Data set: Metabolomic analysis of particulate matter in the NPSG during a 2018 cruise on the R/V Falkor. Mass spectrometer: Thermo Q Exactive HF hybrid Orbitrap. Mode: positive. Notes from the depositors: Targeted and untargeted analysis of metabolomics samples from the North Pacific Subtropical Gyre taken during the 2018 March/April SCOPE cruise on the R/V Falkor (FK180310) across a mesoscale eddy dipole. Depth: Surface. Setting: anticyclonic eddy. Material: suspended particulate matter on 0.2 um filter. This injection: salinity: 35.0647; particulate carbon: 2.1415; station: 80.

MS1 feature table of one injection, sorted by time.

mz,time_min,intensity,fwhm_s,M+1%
199.041,6.07,5.1e4,13,-
97.040,6.08,5.7e4,35,-
141.054,6.10,5.7e4,5,-
362.253,6.11,6.2e4,10,-
173.117,6.11,6.0e4,5,-
153.102,6.13,7.4e4,166,-
251.985,6.13,5.5e4,7,-
271.190,6.14,6.5e4,35,-
143.154,6.14,4.7e4,6,-
387.200,6.16,5.3e4,5,-
125.060,6.17,2.7e5,480,-
183.138,6.17,8.2e4,98,-
205.097,6.17,6.1e4,12,-
84.081,6.17,5.9e4,13,-
149.060,6.17,4.9e4,9,-
278.196,6.19,5.6e4,5,-
142.123,6.19,5.2e4,13,-
207.138,6.20,7.9e4,41,-
208.116,6.20,6.5e4,8,-
230.175,6.20,6.2e4,9,-
71.050,6.20,5.5e4,11,-
243.207,6.20,5.4e4,17,-
347.145,6.22,2.3e5,23,-
119.069,6.22,6.1e4,27,-
191.089,6.22,5.5e4,13,-
99.081,6.23,2.1e5,472,-
176.092,6.23,1.8e5,25,-
161.100,6.23,1.1e5,22,-
278.211,6.23,6.6e4,12,-
315.143,6.23,5.4e4,5,-
234.918,6.26,6.3e4,15,-
182.118,6.26,4.7e4,6,-
143.070,6.28,7.3e4,75,-
84.045,6.29,5.7e4,14,-
322.222,6.31,7.7e4,28,-
142.054,6.31,5.8e4,6,-
265.143,6.31,5.4e4,8,-
111.039,6.32,5.4e4,6,-
462.270,6.32,5.0e4,9,-
225.079,6.34,1.5e5,21,-
256.155,6.34,6.2e4,10,-
73.077,6.34,5.5e4,4,-
140.143,6.34,5.5e4,12,-
383.205,6.34,4.7e4,6,-
176.128,6.35,1.3e5,22,-
354.212,6.35,5.6e4,6,-
140.079,6.35,5.5e4,7,-
141.054,6.37,6.5e4,6,-
399.200,6.38,5.7e4,7,-
105.044,6.38,5.2e4,8,-
339.179,6.38,4.8e4,5,-
338.181,6.40,6.9e4,7,-
362.253,6.41,5.2e4,5,-
244.093,6.43,8.8e4,12,-
373.093,6.43,8.7e4,81,-
362.181,6.43,5.6e4,7,-
281.138,6.43,5.6e4,21,-
186.113,6.44,3.0e5,34,-
158.081,6.44,2.8e5,28,-
127.075,6.44,2.4e5,135,-
250.128,6.44,1.0e5,283,-
126.091,6.44,8.0e4,61,-
83.050,6.44,7.0e4,40,-
172.133,6.44,6.9e4,53,-
432.259,6.44,6.6e4,40,-
319.195,6.44,6.5e4,18,-
143.154,6.44,5.4e4,9,-
83.015,6.44,5.3e4,10,-
268.154,6.46,6.8e4,20,-
220.118,6.46,6.2e4,15,-
201.025,6.46,5.2e4,7,-
112.051,6.47,2.0e5,22,-
329.196,6.47,6.9e4,22,-
387.200,6.47,5.7e4,8,-
149.096,6.49,1.5e5,454,-
221.023,6.49,6.1e4,15,-
237.112,6.49,6.0e4,25,-
292.212,6.50,7.8e4,10,-
222.149,6.50,6.8e4,24,-
179.054,6.50,5.9e4,8,-
278.196,6.50,5.9e4,5,-
73.065,6.52,8.1e4,191,-
295.190,6.52,7.3e4,16,-
230.175,6.52,6.1e4,11,-
244.118,6.52,5.5e4,13,-
91.030,6.54,9.9e4,529,-
101.079,6.54,6.8e4,18,-
157.170,6.54,6.0e4,5,-
157.028,6.54,5.6e4,9,-
82.538,6.54,5.0e4,4,-
198.113,6.55,9.0e4,104,-
200.128,6.55,7.0e4,58,-
90.055,6.55,6.3e4,33,-
174.112,6.57,1.9e5,148,-
139.086,6.58,6.2e4,25,-
87.056,6.60,2.0e5,6,-
113.071,6.60,1.3e5,19,-
96.958,6.60,9.4e4,5,-
244.935,6.60,6.9e4,11,-
127.050,6.60,6.4e4,8,-
165.063,6.63,6.8e4,25,-
188.092,6.63,5.8e4,5,-
216.123,6.64,7.3e4,65,-
159.117,6.64,6.2e4,48,-
285.144,6.66,2.7e5,20,-
153.055,6.66,2.6e5,94,-
396.223,6.66,7.6e4,36,-
227.091,6.66,6.9e4,15,-
243.159,6.66,6.6e4,5,-
142.123,6.66,6.4e4,7,-
184.105,6.66,6.2e4,33,-
218.102,6.66,6.2e4,23,-
203.092,6.66,5.3e4,16,-
135.030,6.67,9.1e4,15,-
328.085,6.67,7.0e4,7,-
424.254,6.67,7.0e4,38,-
228.131,6.67,5.3e4,7,-
128.071,6.69,9.0e4,421,-
190.013,6.69,7.9e4,11,-
331.175,6.69,6.2e4,30,-
138.028,6.70,1.2e5,27,-
216.107,6.70,1.0e5,15,-
82.538,6.70,7.1e4,5,-
220.118,6.70,6.2e4,23,-
156.051,6.72,7.5e4,11,-
289.164,6.72,5.7e4,9,-
464.285,6.72,5.4e4,15,-
256.079,6.73,8.5e4,17,-
146.154,6.73,6.7e4,13,-
88.040,6.73,6.4e4,37,-
195.102,6.75,1.4e5,446,-
278.196,6.76,5.2e4,10,-
297.132,6.78,6.0e4,14,-
142.086,6.78,5.0e4,6,-
140.054,6.79,5.3e4,5,-
188.092,6.79,5.2e4,12,-
232.118,6.81,6.3e4,27,-
169.069,6.82,7.4e4,117,-
184.097,6.82,6.5e4,67,-
83.050,6.82,5.7e4,7,-
292.212,6.82,5.5e4,17,-
185.154,6.84,7.2e4,41,-
268.154,6.84,6.0e4,11,-
192.138,6.84,5.2e4,11,-
116.118,6.84,5.1e4,10,-
200.128,6.85,6.9e4,11,-
402.248,6.85,6.2e4,28,-
284.149,6.85,6.2e4,7,-
206.139,6.87,1.0e5,24,-
169.050,6.88,7.4e4,145,-
388.233,6.88,6.2e4,34,-
159.117,6.88,5.8e4,9,-
219.989,6.90,8.1e4,70,-
344.207,6.90,6.9e4,14,-
151.035,6.90,6.7e4,8,-
85.029,6.90,6.6e4,16,-
325.164,6.90,6.0e4,12,-
168.069,6.91,1.7e5,14,-
168.102,6.91,1.6e5,61,-
167.054,6.91,1.3e5,15,-
122.032,6.91,1.2e5,14,-
147.984,6.91,8.6e4,93,-
143.067,6.91,7.4e4,44,-
172.181,6.91,5.9e4,23,-
258.170,6.91,5.4e4,5,-
111.044,6.93,1.7e5,458,-
173.081,6.93,5.2e4,10,-
111.039,6.94,6.7e4,10,-
72.081,6.96,3.5e5,22,-
376.197,6.96,6.7e4,22,-
182.024,6.96,6.6e4,23,-
113.071,6.96,5.6e4,17,-
166.071,6.97,1.5e5,75,-
165.062,6.97,1.1e5,49,-
168.044,6.97,8.1e4,96,-
113.096,6.97,7.4e4,63,-
237.987,6.97,7.0e4,27,-
366.249,6.99,6.9e4,34,-
275.149,6.99,6.4e4,39,-
84.081,6.99,6.3e4,22,-
80.132,7.02,3.0e5,16,-
96.958,7.02,6.6e4,15,-
237.112,7.02,5.5e4,33,-
256.154,7.02,4.8e4,7,-
119.086,7.03,1.8e5,117,-
133.101,7.03,1.1e5,144,-
122.071,7.03,8.0e4,55,-
216.123,7.03,7.0e4,65,-
103.087,7.03,6.6e4,18,-
222.149,7.03,6.2e4,17,-
357.190,7.06,6.0e4,19,-
247.166,7.06,6.0e4,21,-
221.117,7.06,5.7e4,7,-
119.069,7.06,5.2e4,16,-
158.154,7.08,1.9e5,114,-
214.107,7.08,6.7e4,85,-
140.143,7.08,5.2e4,14,-
198.124,7.09,1.4e5,12,-
221.023,7.09,8.0e4,31,-
318.155,7.09,7.6e4,105,-
125.130,7.09,6.9e4,11,-
90.055,7.09,6.9e4,56,-
101.079,7.09,4.9e4,12,-
190.107,7.11,2.2e5,113,-
213.112,7.11,1.5e5,85,-
140.021,7.11,1.1e5,109,-
191.074,7.11,1.1e5,16,-
228.135,7.11,9.6e4,15,-
292.212,7.11,6.1e4,13,-
258.170,7.11,5.5e4,6,-
149.060,7.11,5.2e4,5,-
257.102,7.11,4.4e4,9,-
172.116,7.12,1.0e5,129,-
137.060,7.12,7.0e4,108,-
112.087,7.12,5.4e4,7,-
363.221,7.12,5.1e4,6,-
211.097,7.14,9.2e4,100,-
151.035,7.14,7.6e4,88,-
116.118,7.14,6.3e4,24,-
260.186,7.14,5.7e4,29,-
200.128,7.14,4.7e4,7,-
194.085,7.15,1.0e5,85,-
240.123,7.15,7.2e4,93,-
143.011,7.15,6.3e4,22,-
184.105,7.15,6.2e4,19,-
110.060,7.17,1.5e5,461,-
160.133,7.17,1.3e5,18,-
196.097,7.17,1.2e5,260,-
215.092,7.17,1.1e5,288,-
179.054,7.17,7.9e4,85,-
165.063,7.17,7.6e4,24,-
432.259,7.17,6.8e4,14,-
207.138,7.17,6.5e4,44,-
142.086,7.17,6.4e4,62,-
327.142,7.17,6.1e4,25,-
218.102,7.17,6.0e4,24,-
173.117,7.17,5.8e4,16,-
225.021,7.19,1.7e5,77,-
153.127,7.19,6.4e4,21,-
239.095,7.19,6.4e4,5,-
268.154,7.19,6.2e4,25,-
192.138,7.19,6.0e4,34,-
284.149,7.19,5.5e4,12,-
243.207,7.19,5.2e4,9,-
281.138,7.19,4.8e4,8,-
331.175,7.20,7.1e4,24,-
295.190,7.20,6.3e4,38,-
297.132,7.20,6.1e4,15,-
116.002,7.20,5.2e4,7,-
105.074,7.20,5.1e4,5,-
157.028,7.22,6.9e4,23,-
222.149,7.23,5.9e4,71,-
103.087,7.23,5.5e4,15,-
87.056,7.23,5.2e4,19,-
113.071,7.23,5.2e4,5,-
149.023,7.25,1.9e5,476,-
185.154,7.25,6.1e4,5,-
146.081,7.26,1.9e5,59,-
179.143,7.26,6.7e4,78,-
97.040,7.26,6.5e4,50,-
247.166,7.26,6.2e4,16,-
152.047,7.26,6.1e4,12,-
221.117,7.26,6.0e4,7,-
256.154,7.26,5.2e4,13,-
175.112,7.28,6.5e4,56,-
313.995,7.28,6.0e4,16,-
271.190,7.28,4.7e4,5,-
171.065,7.29,1.2e5,251,-
297.049,7.29,4.7e4,5,-
178.107,7.31,2.2e5,17,-
173.081,7.31,6.3e4,6,-
319.195,7.31,5.6e4,11,-
105.043,7.31,5.5e4,33,-
227.091,7.31,5.1e4,7,-
251.985,7.31,5.1e4,6,-
358.222,7.31,5.0e4,6,-
243.159,7.31,5.0e4,13,-
147.092,7.32,5.1e4,9,-
147.080,7.35,5.2e4,14,-
101.079,7.35,5.0e4,12,-
313.143,7.37,5.7e4,10,-
223.064,7.38,1.3e5,14,-
264.181,7.38,5.5e4,17,-
126.895,7.40,1.4e5,34,-
289.084,7.40,8.5e4,15,-
224.948,7.40,8.4e4,32,-
145.050,7.40,7.1e4,17,-
376.197,7.40,6.3e4,52,-
237.112,7.40,5.6e4,39,-
149.060,7.40,4.9e4,5,-
200.128,7.41,5.6e4,8,-
299.185,7.41,5.4e4,15,-
343.174,7.41,5.0e4,7,-
241.960,7.43,2.8e5,32,-
94.547,7.43,1.9e5,17,-
124.897,7.43,1.3e5,43,-
157.042,7.43,8.2e4,12,-
172.181,7.43,6.6e4,85,-
244.118,7.43,6.3e4,79,-
344.206,7.43,6.2e4,25,-
185.920,7.43,5.6e4,14,-
102.067,7.43,5.2e4,20,-
153.066,7.43,4.4e4,15,-
388.233,7.43,4.4e4,5,-
158.118,7.44,3.2e5,18,-
176.128,7.44,1.7e5,15,-
207.068,7.44,1.7e5,14,-
373.095,7.44,9.5e4,15,-
299.884,7.44,8.1e4,24,-
183.113,7.44,6.0e4,65,-
283.906,7.46,3.2e5,25,-
194.118,7.46,2.6e5,430,-
143.070,7.46,6.5e4,21,-
339.833,7.46,4.9e4,14,-
399.755,7.47,5.9e4,13,-
114.987,7.47,5.8e4,13,-
289.164,7.47,5.5e4,24,-
124.112,7.47,4.9e4,16,-
243.159,7.47,4.6e4,9,-
77.110,7.49,3.3e5,16,-
70.066,7.49,3.2e5,18,-
285.904,7.49,1.8e5,28,-
202.931,7.49,1.0e5,33,-
288.862,7.49,9.7e4,33,-
76.103,7.49,9.2e4,13,-
242.880,7.49,8.2e4,24,-
116.985,7.49,7.0e4,13,-
366.051,7.49,6.7e4,15,-
290.860,7.49,6.6e4,25,-
188.951,7.49,5.8e4,20,-
281.909,7.50,1.6e5,25,-
181.127,7.50,1.1e5,25,-
83.015,7.50,7.2e4,75,-
347.886,7.50,6.9e4,19,-
200.933,7.52,1.2e5,33,-
243.993,7.52,9.0e4,30,-
397.757,7.52,7.8e4,19,-
341.831,7.52,6.9e4,16,-
83.050,7.52,6.4e4,72,-
137.984,7.52,5.5e4,12,-
126.091,7.52,5.2e4,52,-
243.958,7.53,2.9e5,33,-
73.077,7.53,5.6e4,69,-
284.149,7.53,4.8e4,7,-
283.973,7.55,8.3e4,35,-
154.072,7.55,7.3e4,13,-
143.154,7.55,4.7e4,5,-
245.991,7.56,1.1e5,32,-
244.944,7.56,1.0e5,37,-
226.946,7.56,9.3e4,33,-
232.118,7.56,6.5e4,30,-
144.085,7.56,6.1e4,13,-
256.154,7.56,5.7e4,6,-
176.092,7.56,4.7e4,5,-
165.063,7.58,7.2e4,19,-
225.079,7.61,7.9e4,27,-
145.986,7.61,7.0e4,15,-
450.270,7.61,5.8e4,7,-
251.985,7.61,5.4e4,13,-
200.128,7.61,5.3e4,26,-
218.102,7.61,5.0e4,10,-
329.196,7.61,5.0e4,7,-
100.025,7.62,2.5e5,87,-
246.097,7.62,2.3e5,20,-
204.964,7.62,1.6e5,31,-
202.966,7.62,1.3e5,33,-
220.118,7.62,7.0e4,54,-
247.166,7.62,5.7e4,24,-
311.147,7.62,4.6e4,7,-
173.117,7.62,4.6e4,9,-
94.546,7.64,3.0e5,36,-
173.081,7.64,5.5e4,20,-
143.107,7.64,5.0e4,9,-
88.040,7.64,4.7e4,7,-
188.092,7.64,4.6e4,10,-
124.038,7.66,9.9e4,94,-
123.007,7.66,6.4e4,17,-
183.028,7.67,2.6e5,78,-
199.041,7.67,1.8e5,77,-
182.077,7.67,1.6e5,97,-
145.105,7.67,1.4e5,15,-
285.971,7.67,1.2e5,33,-
242.947,7.67,8.5e4,35,-
165.064,7.67,7.9e4,41,-
105.045,7.67,4.5e4,9,-
198.089,7.69,7.2e4,11,-
167.047,7.69,7.0e4,28,-
113.071,7.69,5.6e4,10,-
313.143,7.69,5.1e4,10,-
264.181,7.69,5.1e4,7,-
111.067,7.69,5.1e4,15,-
87.056,7.69,4.3e4,9,-
116.002,7.70,5.3e4,25,-
167.068,7.72,9.0e4,74,-
269.011,7.72,8.5e4,81,-
303.155,7.72,8.0e4,13,-
295.190,7.72,6.3e4,20,-
185.154,7.72,5.6e4,48,-
187.108,7.72,5.5e4,14,-
299.185,7.72,5.5e4,10,-
